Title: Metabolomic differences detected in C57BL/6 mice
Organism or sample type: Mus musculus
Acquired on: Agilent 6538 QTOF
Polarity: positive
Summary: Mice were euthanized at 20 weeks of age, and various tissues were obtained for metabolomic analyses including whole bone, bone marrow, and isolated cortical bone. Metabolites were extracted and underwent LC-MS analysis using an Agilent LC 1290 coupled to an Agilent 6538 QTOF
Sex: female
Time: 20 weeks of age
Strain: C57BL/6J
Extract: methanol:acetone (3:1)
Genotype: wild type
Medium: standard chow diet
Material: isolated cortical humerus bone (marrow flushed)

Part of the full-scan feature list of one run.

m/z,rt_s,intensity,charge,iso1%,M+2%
499.256,345,2.2e3,-,-,-
567.294,345,1.6e3,-,-,-
498.247,346,6.7e3,-,-,-
103.127,346,2.1e3,-,-,-
599.497,346,1.9e3,-,-,-
522.253,346,1.9e3,-,-,-
242.976,346,1.8e3,-,-,-
266.068,346,1.8e3,-,-,-
135.102,346,1.5e3,-,-,-
216.059,348,5.5e3,-,-,-
887.552,348,4.2e3,1,56,27
931.517,348,2.6e3,-,-,-
151.126,348,2.5e3,-,-,-
198.121,348,2.3e3,-,-,-
881.506,348,1.7e3,-,-,-
196.874,348,1.6e3,-,-,-
282.277,348,1.6e3,-,-,-
907.517,348,1.6e3,1,57,-
909.534,349,1.0e4,1,49,29
114.891,349,3.4e3,-,-,-
496.370,349,2.7e3,-,-,-
271.978,349,2.5e3,-,-,-
933.532,349,2.0e3,-,-,-
885.540,349,1.7e3,-,-,-
965.538,350,5.4e3,1,42,22
491.786,350,3.8e3,-,-,-
981.512,350,3.5e3,1,42,-
164.028,350,2.4e3,-,-,-
206.020,350,2.0e3,-,-,-
153.116,350,1.6e3,-,-,-
495.766,350,1.5e3,-,-,-
423.283,350,1.5e3,-,-,-
490.321,352,1.0e4,-,-,-
132.075,352,7.0e3,-,-,-
449.138,352,3.8e3,-,-,-
505.797,352,3.4e3,-,-,-
512.302,352,3.4e3,-,-,-
310.016,352,2.3e3,-,-,-
266.051,352,2.2e3,-,-,-
859.521,352,1.5e3,-,-,-
